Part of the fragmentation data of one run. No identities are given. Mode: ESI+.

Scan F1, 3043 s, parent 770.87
158.97,0.067
226.96,1.000
227.96,0.093
294.94,0.138
336.93,0.041
362.93,0.638
363.94,0.052
430.92,0.489
566.90,0.039
634.90,0.046

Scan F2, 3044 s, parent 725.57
146.98,0.192
184.08,0.212
226.96,0.316
242.93,0.153
542.51,0.562
543.51,0.220
666.50,1.000
667.50,0.435
668.52,0.144
725.57,0.777

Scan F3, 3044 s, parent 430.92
88.38,0.067
90.94,0.064
106.96,0.058
121.10,0.058
158.97,1.000
159.97,0.102
226.96,0.399
255.99,0.058
365.12,0.058
429.32,0.070

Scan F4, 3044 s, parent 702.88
158.97,0.027
184.08,1.000
185.08,0.057
186.08,0.033
226.96,0.200
294.95,0.043
362.94,0.198
430.92,0.176
431.93,0.034
498.91,0.038

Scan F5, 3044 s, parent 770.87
158.97,0.166
184.08,0.088
226.96,1.000
227.95,0.043
242.93,0.062
294.95,0.145
362.93,0.516
363.94,0.081
430.92,0.672
498.91,0.121

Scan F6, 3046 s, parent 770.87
158.97,0.106
184.08,0.091
226.96,1.000
294.94,0.140
362.94,0.508
363.94,0.102
430.92,0.309
431.93,0.075
498.91,0.079
566.90,0.087

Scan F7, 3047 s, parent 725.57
146.99,0.208
226.96,0.344
317.91,0.150
361.28,0.232
362.28,0.143
542.50,0.608
543.50,0.194
666.50,1.000
667.50,0.293
725.57,0.593

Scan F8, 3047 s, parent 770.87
158.97,0.162
184.08,0.075
226.96,1.000
227.20,0.045
227.96,0.047
294.95,0.195
362.93,0.366
430.92,0.216
498.91,0.048
626.53,0.052

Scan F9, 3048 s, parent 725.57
146.98,0.331
226.96,0.235
317.91,0.166
361.28,0.275
542.50,0.643
543.51,0.305
666.50,1.000
667.50,0.785
668.50,0.156
725.57,0.686

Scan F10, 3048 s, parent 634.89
158.97,0.268
226.96,1.000
227.96,0.109
244.16,0.027
289.91,0.038
294.94,0.040
362.94,0.146
363.93,0.033
430.93,0.081
487.20,0.027

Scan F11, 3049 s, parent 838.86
158.97,0.124
226.96,0.778
244.17,0.077
289.91,0.082
362.93,0.438
363.94,0.121
430.92,1.000
446.88,0.093
498.91,0.178
634.92,0.082

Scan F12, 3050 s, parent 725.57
146.98,0.350
226.96,0.399
361.28,0.282
385.89,0.131
542.50,0.900
543.51,0.265
544.52,0.145
666.50,1.000
667.50,0.225
725.57,0.501

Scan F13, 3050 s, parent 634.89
158.97,0.195
226.96,1.000
227.96,0.036
228.96,0.027
247.02,0.027
294.95,0.065
362.93,0.108
403.02,0.027
430.92,0.063
497.56,0.035

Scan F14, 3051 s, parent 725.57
146.99,0.187
158.97,0.115
184.08,0.152
226.96,0.107
361.28,0.267
542.50,0.685
543.50,0.388
666.50,1.000
667.50,0.457
725.57,0.460

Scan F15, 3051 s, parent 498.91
90.98,0.086
102.77,0.086
120.97,0.138
140.15,0.104
158.97,0.854
159.97,0.131
160.97,0.153
161.03,0.108
226.96,1.000
365.11,0.090

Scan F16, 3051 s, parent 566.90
91.64,0.050
158.97,0.423
226.96,1.000
227.96,0.057
228.96,0.041
294.95,0.062
362.94,0.110
463.24,0.048
481.25,0.080
506.32,0.050

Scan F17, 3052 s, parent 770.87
158.97,0.098
226.96,1.000
227.96,0.071
294.95,0.071
362.93,0.729
363.93,0.102
430.92,0.350
431.94,0.067
498.91,0.095
626.56,0.073

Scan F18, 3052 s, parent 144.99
103.96,0.668
104.96,0.062
105.96,0.157
121.97,1.000
122.97,0.058
123.97,0.829
130.07,0.084
131.96,0.365
133.96,0.069
134.96,0.066

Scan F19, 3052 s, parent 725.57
226.96,0.148
317.91,0.159
361.28,0.157
364.27,0.107
542.51,0.529
543.50,0.233
666.50,1.000
667.50,0.427
668.51,0.242
725.57,0.414

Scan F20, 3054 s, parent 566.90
62.49,0.064
158.97,0.528
188.82,0.077
209.63,0.061
226.56,0.061
226.96,1.000
227.95,0.101
357.90,0.064
362.93,0.101
565.30,0.090

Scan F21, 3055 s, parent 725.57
146.98,0.303
226.96,0.158
264.28,0.090
361.28,0.266
542.51,0.551
543.50,0.185
666.50,1.000
667.50,0.542
668.51,0.090
725.57,0.376

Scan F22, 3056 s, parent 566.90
158.97,0.437
210.98,0.061
226.25,0.061
226.96,1.000
227.96,0.085
318.20,0.067
362.97,0.073
425.88,0.061
463.23,0.079
481.24,0.102

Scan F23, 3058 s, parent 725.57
146.99,0.155
226.96,0.337
361.28,0.320
362.29,0.185
364.27,0.222
542.50,0.633
543.51,0.205
666.50,1.000
667.51,0.337
725.57,0.529

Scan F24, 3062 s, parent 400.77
184.08,1.000
185.08,0.129
197.06,0.105
260.13,0.102
286.66,0.102
293.15,0.183
293.66,0.139
294.16,0.380
295.16,0.108
300.16,0.169

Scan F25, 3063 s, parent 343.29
90.98,0.080
106.09,0.071
152.95,0.066
184.08,0.256
185.08,0.125
208.95,0.066
240.24,1.000
241.24,0.185
264.27,0.179
265.28,0.117

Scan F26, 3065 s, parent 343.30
97.10,0.049
119.02,0.040
171.97,0.040
184.08,0.189
185.08,0.040
212.86,0.040
240.24,1.000
241.02,0.043
241.24,0.185
264.27,0.147

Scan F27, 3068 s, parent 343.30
90.98,0.036
109.10,0.039
163.08,0.039
184.08,0.174
185.08,0.059
240.24,1.000
241.24,0.192
242.24,0.069
256.28,0.040
264.27,0.177

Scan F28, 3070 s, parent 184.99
49.46,0.065
89.52,0.068
98.97,0.266
100.96,0.193
106.32,0.068
116.97,1.000
117.98,0.141
118.97,0.274
126.97,0.277
128.97,0.245

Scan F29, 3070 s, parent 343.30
125.00,0.109
179.01,0.064
183.17,0.082
184.08,0.265
225.90,0.067
240.24,1.000
241.24,0.423
264.27,0.173
277.42,0.069
303.92,0.082

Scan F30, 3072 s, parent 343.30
118.97,0.043
123.97,0.061
163.08,0.063
184.08,0.175
240.24,1.000
241.24,0.223
255.87,0.042
264.27,0.127
320.30,0.039
321.93,0.039

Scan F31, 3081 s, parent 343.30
73.49,0.114
121.08,0.087
163.07,0.083
177.09,0.091
183.18,0.087
184.08,0.330
240.24,1.000
241.13,0.087
256.27,0.114
264.27,0.273

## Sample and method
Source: Homo sapiens
MS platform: maXis
Run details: material: sputum; clinical group: non-CF healthy; method: maXis instrument, HPLC
Study: CF sputum HPLC CF v non-CF maxis
